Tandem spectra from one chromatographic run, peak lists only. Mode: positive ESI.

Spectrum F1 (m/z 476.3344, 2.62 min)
131.0689[98]; 133.0858[250]; 177.1141[172];
190.1016[86]; 210.0739[94]; 238.1384[90];
279.1466[86]; 302.0962[94]; 306.2571[90];
320.8486[102]; 326.3886[90]; 353.2227[191];
385.1772[90]; 434.1727[90]; 448.2794[90];
459.2804[999]; 460.2783[230]; 461.2794[105]

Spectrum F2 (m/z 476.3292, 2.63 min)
100.9909[75]; 133.0850[191]; 177.1114[205];
189.0860[79]; 195.0429[83]; 214.1246[104];
223.0898[86]; 235.1260[83]; 239.1452[86];
265.1597[104]; 281.1403[79]; 400.1632[83];
415.2488[101]; 416.1810[93]; 459.2801[999];
460.1178[90]; 460.2907[262]; 461.2849[108]

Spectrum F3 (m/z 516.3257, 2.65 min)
99.0451[77]; 111.0420[154]; 133.0862[77];
167.0654[77]; 195.0373[81]; 199.0561[81];
239.2443[95]; 261.1329[119]; 263.1541[84];
285.1560[84]; 305.1552[91]; 349.1865[154];
363.1172[84]; 456.2579[84]; 499.2744[999];
500.2811[291]; 501.2775[95]; 503.3091[186]

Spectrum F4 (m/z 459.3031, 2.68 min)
89.0612[76]; 133.0858[999]; 134.0921[70];
175.0973[152]; 177.1121[732]; 178.1123[100];
179.1282[73]; 221.1362[231]; 222.1429[123];
236.1118[79]; 265.1643[176]; 277.0099[73];
283.1836[82]; 327.2014[126]; 354.6955[85];
371.2273[117]; 413.1973[85]; 415.2582[94]

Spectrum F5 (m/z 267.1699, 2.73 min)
115.0544[186]; 119.0539[81]; 123.1150[78];
127.0552[78]; 129.0665[127]; 130.0718[118];
132.0917[81]; 141.0707[99]; 144.0577[192];
164.0748[99]; 187.0733[99]; 219.1006[121];
221.1152[171]; 249.1123[999]; 249.2644[84];
250.1172[403]; 265.1046[99]; 265.1413[143]

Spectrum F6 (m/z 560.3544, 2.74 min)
99.0443[157]; 133.0873[182]; 174.0835[99];
181.0508[173]; 182.0527[103]; 199.0588[99];
221.1370[111]; 261.1283[136]; 305.1571[120];
349.1881[128]; 393.2096[124]; 455.2488[99];
467.1511[99]; 543.3010[999]; 544.3083[363];
545.2996[128]; 547.3332[219]; 549.5636[111]

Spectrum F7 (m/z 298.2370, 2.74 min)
101.0588[68]; 102.0706[63]; 147.1019[163];
159.1238[70]; 195.1011[68]; 205.1468[85];
211.0787[98]; 239.2370[78]; 254.1787[68];
257.2084[78]; 257.2470[999]; 258.2446[146];
275.2590[183]; 276.2621[73]; 279.1402[90];
280.1538[75]; 281.1953[176]; 296.1475[80]

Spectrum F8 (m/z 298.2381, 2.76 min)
91.0601[77]; 95.0878[121]; 117.0944[92];
131.0471[74]; 132.1007[71]; 143.0518[80];
147.1017[151]; 201.1963[68]; 210.1504[103];
213.1848[71]; 223.1104[80]; 227.1889[71];
229.0712[71]; 237.0911[71]; 239.2381[100];
257.2468[999]; 258.2493[192]; 275.2578[266]

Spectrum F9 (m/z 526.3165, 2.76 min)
110.0337[241]; 133.0892[253]; 137.0649[287];
166.1197[264]; 181.0478[999]; 186.0716[276];
189.0859[241]; 190.0988[241]; 219.0994[700];
267.1584[356]; 271.1607[276]; 283.0815[322];
301.1051[276]; 337.0923[276]; 343.1077[459];
365.1391[264]; 370.2322[276]; 453.2008[299]

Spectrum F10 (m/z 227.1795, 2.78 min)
97.1010[93]; 111.0789[93]; 114.0928[274];
115.0958[93]; 123.0821[154]; 127.1099[131];
135.0811[100]; 141.0872[100]; 143.1231[100];
186.9522[135]; 191.1082[108]; 191.1431[108];
204.0972[108]; 209.1544[702]; 211.1702[100];
213.1770[166]; 225.1131[139]; 227.1758[999]

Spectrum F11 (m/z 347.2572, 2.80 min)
129.0474[68]; 138.0691[57]; 154.0610[68];
163.0782[60]; 180.0703[63]; 185.1144[999];
186.1156[218]; 225.1194[74]; 230.1083[65];
251.1606[63]; 268.1636[63]; 273.0497[68];
277.1982[63]; 295.1765[96]; 301.0969[60];
326.1406[60]; 327.7439[63]; 339.1284[65]

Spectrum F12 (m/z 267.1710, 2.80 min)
104.0546[315]; 117.0729[657]; 125.0608[370];
129.0519[288]; 132.0573[328]; 147.0793[356];
149.0954[328]; 151.0700[301]; 160.1184[301];
165.1281[315]; 187.1117[370]; 209.1239[301];
249.1083[466]; 249.1373[589]; 250.1205[301];
250.1552[383]; 265.1050[547]; 265.1402[999]

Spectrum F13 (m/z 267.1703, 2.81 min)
95.0839[547]; 115.0531[880]; 127.0788[500];
131.0745[476]; 153.0883[666]; 164.0773[571];
165.1691[500]; 189.0914[524]; 189.1297[476];
205.1637[500]; 207.1334[500]; 219.1517[547];
231.1371[547]; 233.1910[524]; 247.2188[524];
249.1207[999]; 251.1260[857]; 265.1390[713]

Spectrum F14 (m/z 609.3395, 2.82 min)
133.0839[378]; 181.0445[469]; 197.0582[318];
217.2516[348]; 229.1104[394]; 261.1378[484];
265.1595[409]; 267.1570[999]; 268.1590[545];
295.1645[333]; 365.1440[394]; 490.1064[363];
571.1647[333]; 591.3604[636]; 592.3653[500];
593.3661[394]; 600.8293[439]; 607.1459[348]

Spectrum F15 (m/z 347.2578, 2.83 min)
100.0500[30]; 127.0408[29]; 136.0836[33];
137.0619[50]; 161.0936[29]; 173.0856[34];
177.1098[33]; 185.1148[999]; 186.1169[111];
203.0862[46]; 233.0788[34]; 251.1512[30];
271.1085[32]; 275.1269[30]; 299.2452[38];
313.1673[30]; 314.1708[32]; 345.1530[30]

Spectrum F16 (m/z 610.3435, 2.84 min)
167.0705[214]; 233.0575[205]; 267.1573[286];
303.0862[410]; 333.1653[205]; 349.1591[250];
365.1339[214]; 367.1707[312]; 395.1716[214];
402.1541[232]; 435.1689[277]; 447.1588[241];
465.1252[214]; 589.2642[232]; 591.3606[437];
593.3713[232]; 600.8237[223]; 608.3845[999]

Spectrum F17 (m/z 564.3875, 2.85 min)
133.0868[183]; 167.0731[69]; 177.1123[306];
221.1370[137]; 261.1326[84]; 265.1708[65];
267.1601[67]; 309.1922[71]; 353.2127[96];
397.2455[86]; 503.3031[171]; 547.3337[999];
548.2084[65]; 548.3376[506]; 548.4236[71];
549.3452[88]; 562.2466[65]; 562.3456[71]

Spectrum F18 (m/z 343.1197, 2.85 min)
97.0619[105]; 103.0543[105]; 105.0340[322];
128.0670[109]; 137.0618[150]; 140.0443[171];
163.0761[560]; 164.0797[138]; 181.0489[999];
182.0518[238]; 219.1069[109]; 221.0898[105];
279.1881[96]; 283.0649[100]; 323.0938[96];
323.1641[105]; 325.0921[150]; 326.0870[125]

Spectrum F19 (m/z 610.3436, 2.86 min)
113.9809[173]; 133.0906[231]; 177.1089[173];
221.1412[179]; 266.1685[154]; 267.1545[378];
337.1144[154]; 365.1377[250]; 413.1244[167];
416.2338[167]; 435.0805[154]; 529.3439[167];
532.0690[154]; 552.9669[154]; 590.6286[167];
591.3588[647]; 592.3568[218]; 608.3813[999]

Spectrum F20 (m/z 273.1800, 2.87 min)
118.9367[444]; 130.0454[425]; 133.0829[814];
153.0878[481]; 165.0388[462]; 172.0721[425];
177.1661[370]; 189.1250[462]; 191.0402[407];
194.0417[462]; 197.0805[407]; 208.1332[407];
209.1613[388]; 251.0840[758]; 257.2466[462];
258.9715[999]; 264.1643[407]; 271.1498[500]

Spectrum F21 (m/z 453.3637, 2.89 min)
100.0803[189]; 100.1132[758]; 104.9896[207];
111.0398[198]; 151.0383[189]; 182.1538[999];
201.0299[189]; 257.1128[233]; 266.1392[189];
267.1587[224]; 282.0955[198]; 291.1262[224];
393.2372[207]; 435.3318[775]; 439.1872[198];
450.7536[198]; 451.1650[207]; 451.2520[336]

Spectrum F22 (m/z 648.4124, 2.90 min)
99.0464[88]; 178.1148[92]; 181.0492[96];
221.1365[88]; 308.1546[119]; 337.1025[123];
338.1065[123]; 365.1421[142]; 437.2303[146];
489.2070[142]; 525.2871[138]; 621.3763[115];
631.3503[999]; 632.3577[430]; 633.3589[177];
635.3880[215]; 636.9451[88]; 646.2059[104]

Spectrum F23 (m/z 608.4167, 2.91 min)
200.0952[126]; 265.1039[174]; 265.1695[142];
267.1553[368]; 268.1703[126]; 293.1342[131];
303.0786[194]; 310.1979[226]; 315.0172[142];
492.3460[284]; 547.3332[158]; 548.3294[168];
588.3241[142]; 591.3594[999]; 592.3613[316];
593.3619[174]; 605.2950[316]; 606.3779[331]

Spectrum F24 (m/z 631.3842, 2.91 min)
155.0727[735]; 173.0786[773]; 175.0976[546];
177.1126[886]; 199.0962[546]; 221.1360[886];
237.1424[716]; 239.1518[999]; 243.1230[679];
283.1730[565]; 305.1569[716]; 331.1744[716];
349.1969[565]; 622.8494[622]; 628.4278[659];
629.2245[565]; 629.3110[886]; 629.4258[829]

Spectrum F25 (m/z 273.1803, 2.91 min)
91.0525[387]; 99.0502[387]; 125.1343[435];
130.0840[371]; 158.9609[451]; 183.1785[387];
197.9999[355]; 200.0924[371]; 205.1154[371];
214.0780[467]; 221.1164[355]; 225.0569[371];
225.1494[355]; 230.9801[403]; 236.0934[387];
254.1123[548]; 257.2436[999]; 258.9780[500]

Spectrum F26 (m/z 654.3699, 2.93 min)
157.0541[291]; 178.0565[182]; 227.0588[218];
236.1071[236]; 287.1470[200]; 322.2105[227];
327.0068[209]; 337.1016[245]; 339.1862[182];
353.1917[200]; 368.0818[191]; 393.1849[236];
411.1657[191]; 556.6054[218]; 558.1920[200];
605.9712[236]; 635.3846[845]; 652.4133[999]

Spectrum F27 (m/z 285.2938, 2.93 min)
113.1377[500]; 131.0700[480]; 170.1555[559];
183.1032[480]; 209.2087[619]; 211.0923[480];
215.2001[579]; 233.1152[539]; 245.0667[699];
262.0651[519]; 265.2529[599]; 267.1573[539];
269.1328[619]; 269.2112[519]; 274.7082[519];
283.1309[619]; 283.1536[999]; 283.7186[759]

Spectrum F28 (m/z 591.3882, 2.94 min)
131.0708[118]; 133.0857[999]; 134.0917[133];
177.1132[795]; 197.0799[121]; 219.1211[142];
221.1391[290]; 265.1639[257]; 283.1754[157];
309.1904[304]; 327.2023[148]; 353.2173[198];
397.2451[148]; 503.3061[180]; 547.3329[166];
548.3422[115]; 588.4083[523]; 589.4069[299]

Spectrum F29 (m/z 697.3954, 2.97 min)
115.0830[710]; 133.0829[684]; 138.0667[657];
155.0689[552]; 203.1071[684]; 221.1408[867];
227.0655[552]; 227.1764[762]; 243.0942[552];
276.2358[684]; 463.2402[578]; 513.2520[552];
645.1954[578]; 677.3965[789]; 688.8712[605];
694.4037[999]; 694.8275[631]; 695.7134[684]

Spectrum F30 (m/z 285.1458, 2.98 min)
107.0886[400]; 114.0906[999]; 115.0915[416];
121.1008[383]; 124.1265[450]; 134.0801[433];
147.0796[383]; 163.1465[633]; 191.1776[616];
207.0189[433]; 223.1371[433]; 234.1939[400];
247.0954[483]; 261.0408[733]; 269.1062[466];
269.1902[483]; 283.1391[516]; 283.1606[516]

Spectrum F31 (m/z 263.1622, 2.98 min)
125.0960[334]; 145.0658[94]; 151.1116[114];
153.0917[114]; 171.1010[389]; 172.1041[97];
183.1408[81]; 189.1123[292]; 197.0777[88];
205.0870[120]; 209.1531[182]; 227.1282[568];
227.1670[282]; 228.1287[240]; 228.1628[169];
245.1387[999]; 246.1419[172]; 254.1787[91]

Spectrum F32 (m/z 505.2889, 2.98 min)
95.0878[95]; 99.0819[99]; 109.1021[212];
133.1001[117]; 193.1581[110]; 211.1700[999];
212.1720[139]; 261.0438[154]; 277.0096[102];
277.9926[95]; 287.9931[99]; 315.0641[113];
316.0556[124]; 317.0682[227]; 373.2194[187];
471.2390[132]; 475.2472[102]; 486.1556[102]

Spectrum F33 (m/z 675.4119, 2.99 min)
133.0854[999]; 137.0594[340]; 177.1126[900];
195.1205[318]; 209.0492[362]; 227.0584[911];
245.0649[439]; 263.0793[351]; 285.1328[802];
305.1636[582]; 307.1065[373]; 349.1905[340];
480.2446[362]; 489.2058[362]; 587.3372[329];
631.3694[351]; 673.3408[472]; 673.4451[472]

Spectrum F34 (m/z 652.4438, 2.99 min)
127.0900[218]; 133.0645[169]; 133.0824[204];
177.1095[211]; 225.1552[176]; 285.1299[316];
337.1064[450]; 393.1859[352]; 394.2000[225];
409.7005[204]; 437.2435[190]; 557.2432[225];
635.3803[999]; 636.3916[520]; 641.8716[176];
643.3233[176]; 649.3823[197]; 650.4106[183]

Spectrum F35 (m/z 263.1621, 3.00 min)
93.0669[63]; 108.0883[49]; 117.0751[91];
125.0956[168]; 126.0999[63]; 153.0911[68];
171.1006[563]; 172.1068[80]; 189.1120[481];
190.1194[101]; 205.0847[112]; 209.1537[110];
227.1288[999]; 227.1641[131]; 228.1302[142];
245.1388[528]; 246.1417[121]; 261.1085[68]

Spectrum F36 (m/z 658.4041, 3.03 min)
115.0020[538]; 178.0645[563]; 187.1391[538];
190.0742[589]; 239.0874[589]; 249.9680[563];
264.0837[640]; 341.1968[589]; 365.1381[999];
384.6584[589]; 399.2688[589]; 552.2564[666];
596.3340[563]; 631.3530[666]; 635.0151[794];
654.6638[768]; 655.3467[999]; 655.9871[563]

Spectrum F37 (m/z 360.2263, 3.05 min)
99.0443[142]; 105.0316[112]; 133.0858[347];
163.0760[999]; 164.0762[122]; 166.0888[139];
185.1048[112]; 197.1085[222]; 199.0914[119];
199.1240[212]; 219.1221[149]; 241.1355[212];
263.1505[457]; 265.1672[205]; 307.1769[122];
349.1794[129]; 351.1989[222]; 351.7049[192]

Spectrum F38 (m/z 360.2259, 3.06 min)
105.0331[331]; 133.0854[732]; 134.0925[229];
163.0756[999]; 166.0901[293]; 175.0974[178];
177.1111[350]; 188.1047[242]; 206.1160[178];
241.1355[280]; 263.1466[382]; 285.1670[248];
340.7067[248]; 341.1990[255]; 343.1515[433];
349.7278[235]; 351.2020[649]; 351.7032[414]

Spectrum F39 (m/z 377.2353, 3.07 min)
95.0626[35]; 107.0852[51]; 125.0950[132];
126.0983[45]; 133.0835[42]; 171.1014[999];
172.1029[87]; 173.1055[46]; 179.0735[42];
189.1116[987]; 190.1144[112]; 197.1079[37];
217.1091[35]; 248.1398[189]; 287.1689[35];
325.2031[40]; 338.0165[36]; 375.1883[79]

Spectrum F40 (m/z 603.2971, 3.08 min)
153.0233[51]; 191.0370[32]; 209.0476[173];
227.0594[639]; 228.0617[59]; 231.0504[32];
245.0706[490]; 246.0738[103]; 263.0801[203];
264.0797[33]; 401.1523[35]; 415.1641[999];
416.1654[218]; 417.1634[108]; 419.1595[38];
433.1731[49]; 434.1810[39]; 601.2744[34]

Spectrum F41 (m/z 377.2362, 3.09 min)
107.0871[35]; 125.0948[112]; 149.0572[22];
153.0902[32]; 171.1017[759]; 172.1047[60];
189.1128[999]; 190.1159[73]; 191.1165[26];
248.1378[36]

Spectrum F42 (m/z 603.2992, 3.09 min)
153.0210[52]; 197.0443[36]; 209.0474[190];
210.0546[41]; 224.9972[30]; 227.0579[402];
228.0642[30]; 245.0701[378]; 246.0722[71];
263.0801[218]; 264.0848[53]; 412.9990[36];
413.2673[38]; 415.1636[999]; 416.1658[177];
416.2620[33]; 417.1687[64]; 433.1776[39]

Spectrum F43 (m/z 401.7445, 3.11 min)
133.0851[184]; 177.1090[141]; 241.1326[108];
261.1282[126]; 274.1431[106]; 305.1557[103];
375.1984[126]; 382.2198[232]; 382.7191[119];
383.2575[103]; 390.7327[182]; 391.2313[346];
392.7545[134]; 393.2112[999]; 393.7153[527];
394.2119[255]; 395.2234[103]; 399.2481[103]

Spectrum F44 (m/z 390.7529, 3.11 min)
99.0443[151]; 133.0851[151]; 149.0245[143];
152.1496[107]; 197.1113[169]; 208.0988[209];
230.1159[154]; 241.1328[320]; 263.1465[125];
285.1623[129]; 296.1520[180]; 327.2044[140];
338.1948[169]; 382.2193[999]; 382.7198[242];
384.2322[169]; 384.7352[118]; 389.1999[195]

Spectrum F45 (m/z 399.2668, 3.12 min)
133.0856[136]; 177.1136[147]; 218.1150[149];
303.1468[98]; 337.6949[85]; 375.2001[96];
382.2204[343]; 382.7219[129]; 383.7292[138];
390.7345[558]; 390.8501[85]; 391.1996[78];
391.2342[201]; 393.2109[999]; 393.7126[272];
394.2212[96]; 397.2181[76]; 397.7441[98]

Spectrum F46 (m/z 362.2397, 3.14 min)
105.0340[387]; 124.0784[172]; 133.0853[478];
137.0570[182]; 155.0957[220]; 163.0757[999];
177.1134[220]; 195.1199[191]; 196.1311[134];
199.1245[526]; 221.1381[277]; 239.1457[205];
243.1541[172]; 265.1647[182]; 324.2115[153];
326.2293[315]; 327.1624[129]; 327.2345[167]

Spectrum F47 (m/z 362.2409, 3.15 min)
102.0686[197]; 105.0333[450]; 124.0794[254];
133.0857[999]; 155.0968[259]; 163.0762[963];
164.0785[305]; 175.0950[207]; 177.1105[911];
199.1234[616]; 221.1377[916]; 243.1504[404];
265.1656[523]; 327.2331[228]; 340.2099[249];
346.1578[228]; 353.2222[166]; 360.2354[181]

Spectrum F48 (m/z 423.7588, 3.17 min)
133.0845[122]; 177.1123[199]; 199.0965[80];
274.1417[88]; 296.1557[84]; 318.1566[82];
393.2123[86]; 404.2372[119]; 404.7355[197];
412.7458[316]; 413.2475[226]; 413.7475[92];
414.7539[128]; 415.2234[999]; 415.7262[484];
416.2274[193]; 421.2629[101]; 421.7584[101]

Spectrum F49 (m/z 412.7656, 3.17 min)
113.0594[133]; 133.0863[318]; 134.0894[133];
182.1493[149]; 209.1613[153]; 219.1228[153];
252.1360[129]; 263.1507[165]; 285.1628[193];
318.1634[193]; 360.2084[274]; 393.2044[314];
404.2310[999]; 404.7328[588]; 406.2428[165];
410.2642[141]; 411.2073[177]; 411.2258[133]

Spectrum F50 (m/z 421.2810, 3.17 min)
133.0853[201]; 191.1199[109]; 276.2227[89];
294.1763[138]; 305.1596[109]; 329.1926[144];
393.2173[89]; 404.2337[474]; 404.7495[212];
405.2368[98]; 412.7464[999]; 413.2472[497];
413.7552[212]; 415.2222[941]; 415.7249[290];
416.2385[103]; 419.1779[121]; 419.7511[121]

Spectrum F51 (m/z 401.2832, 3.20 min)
133.0841[314]; 233.0774[188]; 254.1440[224];
265.1679[147]; 276.1548[147]; 320.6812[167];
340.2096[224]; 383.2621[216]; 384.2341[371];
384.7436[457]; 385.2396[204]; 391.2200[236];
392.7490[999]; 393.2515[449]; 393.7515[379];
395.2263[983]; 395.7255[265]; 398.7498[167]

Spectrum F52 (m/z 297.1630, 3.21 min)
95.0827[66]; 100.0500[66]; 103.0543[69];
103.0741[129]; 107.0499[72]; 111.0802[72];
133.0657[121]; 149.1312[69]; 217.1257[77];
237.0940[69]; 239.2371[228]; 257.2473[999];
258.2511[162]; 263.1271[107]; 275.2578[396];
279.1342[74]; 290.1227[74]; 295.1612[88]

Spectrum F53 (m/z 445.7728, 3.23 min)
133.0856[819]; 233.0761[871]; 234.0817[336];
307.1746[196]; 349.1918[140]; 375.2029[164];
420.2305[144]; 426.2433[316]; 426.7502[176];
434.7578[352]; 435.2598[699]; 435.7587[148];
437.2380[999]; 437.7363[727]; 438.2396[192];
442.7831[176]; 443.2710[344]; 443.7711[172]

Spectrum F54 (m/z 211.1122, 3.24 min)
105.0335[465]; 106.0351[25]; 107.0840[25];
133.1013[72]; 135.1155[23]; 139.0778[32];
149.0596[999]; 150.0621[175]; 150.1234[24];
151.0774[34]; 153.0879[28]; 153.1100[30];
161.1340[26]; 166.0928[29]; 171.0072[26];
183.9192[24]; 193.1510[25]; 205.0812[26]

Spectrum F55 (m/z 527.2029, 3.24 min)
138.0294[70]; 140.0455[158]; 153.0532[176];
181.0497[999]; 182.0529[76]; 182.1586[84];
185.0836[200]; 195.1252[90]; 199.0579[94];
246.1260[54]; 275.0905[66]; 301.1777[54];
325.0876[126]; 343.0997[368]; 344.0995[52];
414.1878[56]; 507.2524[56]; 523.7963[52]

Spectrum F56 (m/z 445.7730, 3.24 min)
133.0853[222]; 177.1162[68]; 233.0788[999];
234.0834[355]; 238.1372[84]; 285.1720[75];
391.1820[82]; 391.2410[84]; 393.2245[93];
426.2464[98]; 426.7439[170]; 435.2570[142];
436.7750[105]; 437.2363[401]; 437.7399[114];
443.2766[110]; 443.7723[177]; 444.2714[91]

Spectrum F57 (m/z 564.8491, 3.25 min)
111.0412[210]; 133.0856[424]; 261.1266[201];
376.2049[165]; 388.1053[210]; 415.7187[183];
437.2375[272]; 545.3117[165]; 546.3097[160];
553.8295[664]; 554.3299[638]; 554.8278[500];
555.3303[196]; 556.3052[999]; 556.8100[776];
557.3117[187]; 562.3446[464]; 562.8464[236]

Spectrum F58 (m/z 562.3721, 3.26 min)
133.0860[286]; 245.0977[115]; 261.1331[209];
271.0593[115]; 287.1522[115]; 393.2137[107];
478.2947[128]; 481.2674[145]; 487.2674[111];
524.3148[111]; 545.3154[371]; 545.8248[158];
553.8289[999]; 554.2811[119]; 554.3334[576];
556.3083[755]; 556.8109[256]; 557.3032[243]

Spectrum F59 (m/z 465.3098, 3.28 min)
134.0917[124]; 144.0809[101]; 193.0847[101];
296.1578[141]; 304.1418[97]; 393.2175[131];
436.7698[154]; 448.2573[282]; 456.7720[999];
457.2743[332]; 457.7780[144]; 458.7857[124];
459.2484[718]; 460.2569[127]; 462.7951[181];
462.8295[141]; 463.3288[144]; 463.7823[111]

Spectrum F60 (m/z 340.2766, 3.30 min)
100.1128[597]; 105.0318[482]; 145.0969[237];
163.0753[999]; 182.1530[381]; 199.1805[244];
209.1619[374]; 210.1507[295]; 226.1947[187];
227.1760[273]; 322.1925[237]; 323.1892[259];
324.2048[424]; 326.2769[360]; 331.2605[273];
331.7544[216]; 338.1056[216]; 338.1576[230]

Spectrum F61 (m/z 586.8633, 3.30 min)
155.0689[248]; 177.1087[214]; 305.1599[278];
327.2044[234]; 349.1806[348]; 556.2971[268];
567.3314[447]; 567.8265[239]; 568.3162[248];
575.8422[969]; 576.3445[537]; 576.8499[189];
578.3214[999]; 578.8226[835]; 579.3228[298];
584.3605[725]; 584.8599[835]; 585.3616[298]

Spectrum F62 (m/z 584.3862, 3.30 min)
133.0847[236]; 134.0917[177]; 217.1022[149];
268.1312[114]; 305.1548[134]; 349.1880[146];
437.2417[157]; 481.2544[193]; 567.3289[256];
567.8325[138]; 568.3447[130]; 575.8439[999];
576.3453[425]; 576.8398[240]; 578.3210[649];
578.8210[566]; 579.3239[224]; 581.2653[130]

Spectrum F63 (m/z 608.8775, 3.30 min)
111.0443[305]; 127.0833[206]; 133.0846[340];
239.1466[241]; 349.1783[255]; 365.1380[213];
393.2084[418]; 437.2408[354]; 481.2546[291];
597.8618[482]; 598.3578[347]; 598.8646[298];
600.3328[482]; 600.8375[326]; 601.3337[234];
606.3699[574]; 606.8668[999]; 607.3699[298]

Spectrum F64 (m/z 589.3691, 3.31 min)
133.0881[376]; 173.0803[200]; 177.1136[624];
199.0939[248]; 217.1010[236]; 243.1198[479];
250.1395[254]; 261.1281[218]; 272.1521[218];
283.1384[260]; 337.0960[236]; 393.2082[230];
415.2493[315]; 481.2624[309]; 578.3182[999];
578.8205[781]; 579.3187[200]; 586.8060[442]

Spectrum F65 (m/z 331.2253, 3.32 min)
105.0335[333]; 109.0640[205]; 121.0252[248];
145.0180[188]; 149.0597[999]; 150.0211[188];
150.0603[290]; 151.1092[188]; 169.0654[222];
178.0698[188]; 213.1134[188]; 215.0974[214];
227.0657[196]; 229.0744[239]; 252.8050[214];
272.1341[188]; 273.1156[196]; 273.1682[231]

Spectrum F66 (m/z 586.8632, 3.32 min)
133.0872[379]; 181.0482[307]; 393.2093[248];
437.2327[294]; 549.2885[248]; 564.2819[300];
567.3251[359]; 575.8470[999]; 576.3406[679];
576.8445[215]; 578.3180[627]; 578.8202[464];
579.3226[340]; 579.8252[274]; 583.8675[294];
584.3552[646]; 584.8600[705]; 585.3545[313]

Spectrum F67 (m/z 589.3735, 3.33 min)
133.0863[999]; 155.0695[322]; 207.0591[300];
241.1207[311]; 287.1460[377]; 331.1710[366];
356.7276[344]; 365.1290[300]; 481.2717[300];
567.3245[510]; 567.8295[477]; 578.3176[588];
578.8199[410]; 580.3419[300]; 582.8154[333];
586.2985[532]; 586.8318[932]; 587.3397[943]

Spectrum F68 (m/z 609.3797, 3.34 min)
133.0861[192]; 134.0887[156]; 287.1517[167];
349.1818[160]; 351.1747[153]; 393.2077[280];
437.2376[200]; 589.3437[182]; 589.8553[156];
597.8570[519]; 598.3575[294]; 598.8613[142];
600.3325[813]; 600.8365[570]; 601.3412[243];
606.3724[813]; 606.8731[999]; 607.3716[287]

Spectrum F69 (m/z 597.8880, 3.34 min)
111.0433[231]; 137.0617[192]; 151.0414[415];
179.1166[215]; 215.1149[192]; 265.1415[454];
313.0950[277]; 352.1798[231]; 365.1328[208];
393.2092[300]; 457.1586[215]; 465.4597[192];
497.1033[200]; 585.8644[223]; 589.3439[661];
589.8484[999]; 596.2850[246]; 596.3470[300]

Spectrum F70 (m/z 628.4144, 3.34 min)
122.0598[222]; 133.0845[314]; 185.0453[222];
217.1036[287]; 242.1467[222]; 305.1503[231];
349.1882[296]; 437.2376[333]; 467.1125[231];
525.2863[241]; 619.8696[999]; 620.3719[416];
620.8702[416]; 622.3499[546]; 622.8552[509];
626.3330[250]; 626.4470[231]; 626.8401[231]

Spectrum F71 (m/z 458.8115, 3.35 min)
133.0846[999]; 177.1101[276]; 188.0995[333];
210.1169[276]; 221.1385[545]; 243.1528[397];
265.1622[347]; 298.1652[298]; 309.1924[290];
406.2390[333]; 414.7665[262]; 415.2673[368];
428.7627[298]; 437.3122[305]; 450.2748[963];
450.7744[822]; 456.3146[283]; 457.1992[383]

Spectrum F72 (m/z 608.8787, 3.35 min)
111.0455[321]; 239.1496[283]; 393.2053[418];
437.2382[321]; 481.2617[410]; 496.1551[276];
589.3476[522]; 589.8689[343]; 597.8557[626];
598.3574[999]; 598.8588[291]; 600.3347[858];
600.8366[813]; 601.3404[448]; 606.3668[969];
606.8710[932]; 607.3101[432]; 607.3729[410]

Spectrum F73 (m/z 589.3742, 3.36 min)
133.0857[999]; 177.1115[794]; 182.1628[500];
204.1370[500]; 209.0764[567]; 258.1148[567];
263.1430[545]; 283.1484[500]; 287.1457[500];
306.1701[636]; 309.2705[613]; 327.2002[545];
337.1033[658]; 497.2806[545]; 567.8389[930];
581.3268[930]; 585.0705[522]; 587.3521[817]

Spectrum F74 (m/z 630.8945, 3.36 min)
111.0449[194]; 133.0856[384]; 177.1110[175];
287.1463[227]; 305.1544[298]; 332.1753[175];
391.1859[185]; 393.2093[189]; 437.2439[260];
611.3643[303]; 619.8716[853]; 620.3728[313];
620.8744[331]; 622.3474[900]; 622.8506[677];
628.3853[999]; 628.8835[919]; 629.3839[493]

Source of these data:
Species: Homo sapiens
Instrument: maXis
Material: skin swab
Project: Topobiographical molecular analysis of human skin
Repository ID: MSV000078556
